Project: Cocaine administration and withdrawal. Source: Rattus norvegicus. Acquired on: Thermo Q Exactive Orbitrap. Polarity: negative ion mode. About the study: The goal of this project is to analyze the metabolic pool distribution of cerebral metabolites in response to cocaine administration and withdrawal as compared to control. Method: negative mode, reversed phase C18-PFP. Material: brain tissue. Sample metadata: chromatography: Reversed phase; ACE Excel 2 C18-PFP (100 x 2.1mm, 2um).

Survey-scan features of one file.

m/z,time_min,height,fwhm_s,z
241.2,2.17,2.4e4,3,-
657.9,2.17,2.2e4,2,1
952.9,2.17,1.6e4,3,1
454.1,2.17,1.4e4,3,-
524.2,2.17,1.2e4,4,-
392.2,2.17,1.2e4,2,1
250.2,2.17,1.2e4,3,-
278.2,2.17,1.1e4,2,-
309.2,2.17,9.8e3,2,-
725.4,2.17,9.2e3,4,-
671.2,2.17,9.0e3,3,-
801.0,2.17,8.0e3,4,-
836.0,2.17,7.7e3,2,1
730.4,2.17,7.2e3,2,-
342.3,2.17,7.0e3,2,1
455.3,2.17,6.9e3,1,-
572.9,2.18,3.8e4,2,-
731.2,2.18,3.0e4,2,1
859.3,2.18,2.4e4,4,-
275.1,2.18,2.0e4,2,-
604.1,2.18,1.5e4,2,-
717.2,2.18,1.4e4,4,-
599.2,2.18,1.2e4,5,1
474.2,2.18,1.1e4,2,-
603.1,2.18,1.0e4,3,-
879.3,2.18,1.0e4,2,-
605.0,2.18,1.0e4,3,-
881.5,2.18,1.0e4,2,-
401.0,2.18,9.6e3,2,-
830.2,2.18,7.8e3,3,1
667.1,2.18,7.7e3,2,-
379.2,2.18,7.5e3,4,-
721.3,2.18,7.4e3,3,-
624.3,2.18,7.3e3,2,-
611.1,2.18,7.1e3,3,-
231.1,2.18,7.0e3,2,-
279.2,2.18,6.9e3,4,-
486.2,2.18,6.9e3,6,-
664.3,2.18,6.9e3,2,-
554.1,2.18,6.8e3,3,-
643.3,2.18,3.9e4,1,1
588.1,2.18,2.5e4,2,1
415.1,2.18,1.8e4,3,-
858.1,2.18,1.4e4,2,-
646.4,2.18,1.4e4,2,-
335.2,2.18,1.4e4,2,-
854.2,2.18,1.3e4,3,1
438.3,2.18,1.3e4,3,-
206.2,2.18,1.2e4,2,-
472.3,2.18,1.2e4,2,-
522.1,2.18,1.1e4,3,-
726.0,2.18,1.0e4,5,-
880.4,2.18,1.0e4,4,-
827.5,2.18,8.8e3,3,-
306.2,2.18,8.7e3,2,-
680.3,2.18,8.5e3,4,-
533.2,2.18,7.6e3,3,-
619.9,2.18,7.2e3,4,1
785.9,2.18,6.9e3,2,-
627.9,2.18,6.6e3,2,1
434.2,2.19,2.7e4,2,1
560.0,2.19,2.1e4,2,1
371.2,2.19,1.6e4,2,-
559.3,2.19,1.4e4,3,-
705.4,2.19,1.1e4,2,-
903.2,2.19,1.0e4,3,-
625.3,2.19,9.6e3,3,-
245.2,2.19,9.2e3,3,-
495.2,2.19,8.5e3,3,-
675.2,2.19,7.4e3,3,-
433.2,2.19,7.2e3,3,-
161.1,2.19,7.1e3,3,-
777.4,2.19,7.0e3,3,-
312.2,2.19,6.8e3,3,-
595.5,2.19,6.7e3,3,-
591.3,2.19,6.6e3,2,1
178.1,2.20,3.8e4,2,1
551.3,2.20,3.4e4,2,1
349.3,2.20,3.2e4,3,-
844.1,2.20,3.1e4,2,1
473.2,2.20,2.7e4,3,-
641.7,2.20,2.5e4,2,-
301.2,2.20,2.3e4,2,-
637.3,2.20,2.1e4,2,-
374.2,2.20,2.1e4,2,1
340.1,2.20,1.9e4,3,1
777.1,2.20,1.4e4,4,1
324.2,2.20,1.2e4,2,-
475.2,2.20,1.1e4,4,1
249.1,2.20,1.1e4,3,-
653.2,2.20,1.1e4,4,-
856.5,2.20,1.1e4,4,1
376.2,2.20,1.0e4,2,-
655.9,2.20,1.0e4,4,-
174.1,2.20,9.6e3,3,-
116.1,2.20,9.6e3,3,-
302.3,2.20,9.3e3,3,-
865.2,2.20,9.2e3,3,-
866.0,2.20,8.9e3,3,-
467.2,2.20,8.8e3,2,-
